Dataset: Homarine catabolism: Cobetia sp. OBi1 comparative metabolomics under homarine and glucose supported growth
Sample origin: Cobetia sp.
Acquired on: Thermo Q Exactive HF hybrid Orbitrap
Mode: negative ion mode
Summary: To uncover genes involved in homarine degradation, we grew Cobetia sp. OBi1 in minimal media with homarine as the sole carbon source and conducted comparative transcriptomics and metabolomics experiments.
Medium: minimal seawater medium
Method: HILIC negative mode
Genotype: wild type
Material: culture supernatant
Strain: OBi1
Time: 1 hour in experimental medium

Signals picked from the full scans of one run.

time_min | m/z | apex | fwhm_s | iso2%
17.29 | 61.036 | 7.6e4 | 10 | -
17.30 | 198.023 | 5.8e4 | 13 | -
17.30 | 172.976 | 5.4e4 | 9 | -
17.30 | 220.936 | 5.0e4 | 7 | -
17.32 | 121.044 | 6.4e4 | 33 | -
17.32 | 103.039 | 5.2e4 | 14 | -
17.32 | 199.062 | 4.9e4 | 7 | -
17.35 | 61.027 | 9.4e4 | 17 | -
17.41 | 112.039 | 1.0e5 | 9 | -
17.41 | 152.035 | 8.4e4 | 10 | -
17.41 | 85.040 | 7.7e4 | 10 | -
17.41 | 61.004 | 6.3e4 | 9 | -
17.41 | 158.072 | 6.0e4 | 14 | -
17.43 | 178.062 | 1.2e5 | 14 | -
17.43 | 61.017 | 9.7e4 | 15 | -
17.43 | 174.067 | 9.7e4 | 23 | -
17.43 | 215.068 | 7.0e4 | 7 | -
17.43 | 214.934 | 5.6e4 | 9 | -
17.45 | 214.080 | 4.6e5 | 137 | -
17.45 | 283.630 | 7.9e4 | 18 | -
17.46 | 157.011 | 1.6e5 | 11 | -
17.46 | 210.079 | 8.6e4 | 14 | -
17.46 | 156.056 | 8.5e4 | 16 | -
17.46 | 164.082 | 7.7e4 | 32 | -
17.46 | 75.993 | 6.8e4 | 18 | -
17.46 | 176.057 | 5.0e4 | 11 | -
17.48 | 107.043 | 2.6e5 | 5 | -
17.48 | 63.961 | 5.0e4 | 10 | -
17.49 | 93.019 | 7.5e4 | 8 | -
17.51 | 141.000 | 2.7e5 | 74 | -
17.51 | 61.036 | 7.2e4 | 10 | -
17.51 | 227.202 | 5.8e4 | 11 | -
17.53 | 149.046 | 2.9e5 | 5 | -
17.53 | 90.009 | 2.7e5 | 13 | -
17.53 | 144.056 | 1.6e5 | 11 | -
17.53 | 135.030 | 1.3e5 | 17 | -
17.53 | 117.020 | 1.2e5 | 7 | -
17.53 | 228.089 | 1.1e5 | 15 | -
17.53 | 108.039 | 1.0e5 | 15 | -
17.53 | 179.057 | 1.0e5 | 11 | -
17.53 | 196.062 | 9.6e4 | 10 | -
17.53 | 174.078 | 9.2e4 | 25 | -
17.53 | 137.046 | 8.9e4 | 30 | -
17.53 | 147.030 | 8.3e4 | 5 | -
17.53 | 159.030 | 7.7e4 | 9 | -
17.53 | 151.051 | 7.3e4 | 16 | -
17.53 | 154.062 | 7.1e4 | 9 | -
17.53 | 110.024 | 6.5e4 | 40 | -
17.53 | 158.035 | 5.2e4 | 5 | -
17.54 | 96.969 | 1.1e5 | 73 | -
17.56 | 61.009 | 1.0e5 | 26 | -
17.56 | 227.131 | 9.9e4 | 32 | -
17.56 | 328.879 | 7.9e4 | 52 | -
17.56 | 135.067 | 6.3e4 | 7 | -
17.57 | 95.979 | 2.6e5 | 184 | -
17.57 | 115.003 | 8.4e4 | 11 | -
17.57 | 254.920 | 7.8e4 | 9 | -
17.57 | 162.030 | 6.5e4 | 8 | -
17.59 | 406.903 | 9.6e4 | 14 | -
17.59 | 113.023 | 8.7e4 | 8 | -
17.60 | 206.163 | 7.5e4 | 7 | -
17.60 | 205.491 | 6.5e4 | 10 | -
17.64 | 108.019 | 3.6e5 | 11 | -
17.64 | 90.009 | 3.3e5 | 7 | -
17.64 | 76.003 | 1.7e5 | 15 | -
17.64 | 161.083 | 1.1e5 | 23 | -
17.64 | 312.903 | 5.8e4 | 8 | -
17.64 | 124.058 | 5.8e4 | 15 | -
17.65 | 204.989 | 4.6e5 | 14 | -
17.65 | 82.960 | 8.4e4 | 37 | -
17.65 | 142.040 | 8.1e4 | 14 | -
17.65 | 127.014 | 6.1e4 | 8 | -
17.67 | 71.013 | 8.1e4 | 18 | -
17.67 | 92.033 | 7.2e4 | 11 | -
17.68 | 224.930 | 6.5e4 | 27 | -
17.68 | 188.954 | 6.3e4 | 40 | -
17.70 | 244.976 | 9.1e4 | 8 | -
17.70 | 204.913 | 6.7e4 | 6 | -
17.70 | 256.891 | 6.6e4 | 31 | -
17.70 | 63.961 | 5.6e4 | 11 | -
17.71 | 111.936 | 8.3e4 | 20 | -
17.71 | 284.268 | 7.0e4 | 26 | -
17.73 | 117.928 | 9.0e4 | 5 | -
17.73 | 112.985 | 7.5e4 | 43 | -
17.73 | 224.039 | 5.3e4 | 20 | -
17.74 | 135.067 | 7.3e4 | 6 | -
17.74 | 237.125 | 6.8e4 | 8 | -
17.78 | 229.084 | 7.1e4 | 11 | -
17.79 | 146.024 | 6.3e4 | 18 | -
17.79 | 78.972 | 5.6e4 | 10 | -
17.81 | 143.071 | 6.5e4 | 28 | -
17.81 | 254.920 | 4.9e4 | 8 | -
17.82 | 183.067 | 1.3e5 | 18 | -
17.82 | 156.056 | 1.1e5 | 18 | -
17.82 | 179.057 | 1.0e5 | 15 | -
17.82 | 61.036 | 7.4e4 | 8 | -
17.82 | 211.074 | 6.7e4 | 14 | -
17.82 | 255.100 | 6.0e4 | 14 | -
17.84 | 61.002 | 1.7e5 | 7 | -
17.84 | 61.027 | 8.9e4 | 29 | -
17.86 | 293.177 | 7.1e4 | 24 | -
17.86 | 198.023 | 6.0e4 | 13 | -
17.87 | 148.113 | 1.0e5 | 50 | -
17.87 | 101.035 | 9.6e4 | 25 | -
17.87 | 127.014 | 7.2e4 | 8 | -
17.87 | 61.027 | 7.2e4 | 12 | -
17.87 | 154.062 | 6.0e4 | 12 | -
17.89 | 124.051 | 3.9e5 | 13 | -
17.89 | 107.043 | 3.8e5 | 11 | -
17.89 | 95.024 | 3.6e5 | 22 | -
17.89 | 111.055 | 2.7e5 | 20 | -
17.89 | 125.035 | 2.3e5 | 24 | -
17.89 | 173.083 | 1.6e5 | 10 | -
17.89 | 135.030 | 1.1e5 | 17 | -
17.89 | 191.094 | 9.0e4 | 55 | -
17.89 | 115.014 | 8.3e4 | 28 | -
17.89 | 135.019 | 6.6e4 | 25 | -
17.90 | 90.009 | 3.6e5 | 8 | -
17.90 | 160.051 | 2.1e5 | 21 | -
17.90 | 116.024 | 1.9e5 | 17 | -
17.90 | 184.063 | 1.5e5 | 12 | -
17.90 | 158.047 | 1.4e5 | 18 | -
17.90 | 225.089 | 1.1e5 | 35 | -
17.90 | 160.062 | 1.1e5 | 14 | -
17.90 | 164.082 | 1.0e5 | 50 | -
17.90 | 196.063 | 9.1e4 | 7 | -
17.90 | 204.089 | 7.3e4 | 11 | -
17.90 | 232.084 | 7.2e4 | 6 | -
17.90 | 239.105 | 6.9e4 | 8 | -
17.90 | 226.074 | 6.8e4 | 7 | -
17.90 | 169.051 | 6.5e4 | 8 | -
17.90 | 95.060 | 5.1e4 | 12 | -
17.92 | 115.003 | 7.4e4 | 15 | -
17.92 | 126.030 | 4.8e4 | 7 | -
17.93 | 118.941 | 9.0e4 | 114 | -
17.93 | 196.935 | 6.8e4 | 21 | -
17.95 | 135.035 | 6.8e4 | 30 | -
17.95 | 237.125 | 6.5e4 | 9 | -
17.97 | 199.170 | 8.9e4 | 32 | -
17.97 | 103.039 | 6.9e4 | 25 | -
17.97 | 314.887 | 6.2e4 | 7 | -
17.97 | 200.912 | 5.3e4 | 6 | -
17.98 | 176.046 | 6.9e4 | 18 | -
17.98 | 206.163 | 6.4e4 | 13 | -
17.98 | 93.019 | 6.2e4 | 15 | -
17.98 | 165.041 | 5.4e4 | 10 | -
18.00 | 98.035 | 9.1e4 | 48 | -
18.00 | 116.959 | 5.0e4 | 11 | -
18.02 | 186.933 | 1.0e5 | 67 | -
18.03 | 61.017 | 7.3e4 | 4 | -
18.03 | 136.948 | 7.2e4 | 106 | -
18.05 | 76.990 | 7.8e4 | 34 | -
18.06 | 112.985 | 7.3e4 | 28 | -
18.06 | 154.959 | 6.7e4 | 26 | -
18.08 | 61.115 | 2.7e5 | 12 | -
18.09 | 124.051 | 3.0e5 | 8 | -
18.09 | 125.035 | 2.5e5 | 13 | -
18.09 | 174.078 | 1.1e5 | 23 | -
18.09 | 200.058 | 1.1e5 | 11 | -
18.09 | 205.073 | 9.8e4 | 35 | -
18.09 | 159.030 | 9.1e4 | 13 | -
18.09 | 85.040 | 7.5e4 | 4 | -
18.11 | 61.009 | 1.2e5 | 18 | -
18.11 | 196.063 | 7.9e4 | 7 | -
18.11 | 180.078 | 5.0e4 | 10 | -
18.14 | 183.067 | 9.1e4 | 10 | -
18.17 | 199.062 | 6.7e4 | 18 | -
18.17 | 75.993 | 6.5e4 | 12 | -
18.21 | 157.011 | 1.8e5 | 44 | -
18.21 | 61.003 | 8.7e4 | 7 | -
18.21 | 111.937 | 8.2e4 | 105 | -
18.21 | 146.024 | 6.7e4 | 15 | -
18.21 | 394.851 | 5.2e4 | 11 | -
18.22 | 156.939 | 5.4e4 | 9 | -
18.25 | 76.969 | 3.1e5 | 165 | -
18.25 | 206.163 | 8.4e4 | 11 | -
18.25 | 239.105 | 6.2e4 | 17 | -
18.29 | 61.009 | 1.1e5 | 14 | -
18.30 | 152.035 | 8.5e4 | 35 | -
18.35 | 191.057 | 1.1e5 | 23 | -
18.35 | 84.027 | 6.5e4 | 17 | -
18.35 | 121.044 | 5.5e4 | 20 | -
18.35 | 124.047 | 5.2e4 | 10 | -
18.36 | 66.009 | 4.6e5 | 5 | -
18.36 | 108.019 | 3.0e5 | 9 | -
18.36 | 61.115 | 2.2e5 | 5 | -
18.36 | 104.024 | 9.3e4 | 10 | -
18.36 | 142.040 | 7.1e4 | 20 | -
18.36 | 196.935 | 6.4e4 | 22 | -
18.36 | 255.100 | 6.0e4 | 17 | -
18.36 | 88.039 | 5.6e4 | 13 | -
18.38 | 193.073 | 1.2e5 | 47 | -
18.38 | 183.067 | 8.1e4 | 15 | -
18.38 | 95.060 | 6.6e4 | 13 | -
18.38 | 207.088 | 6.6e4 | 8 | -
18.38 | 123.956 | 5.3e4 | 9 | -
18.38 | 115.050 | 4.9e4 | 6 | -
18.40 | 115.029 | 6.4e4 | 7 | -
18.41 | 228.089 | 1.2e5 | 14 | -
18.41 | 132.020 | 9.0e4 | 13 | -
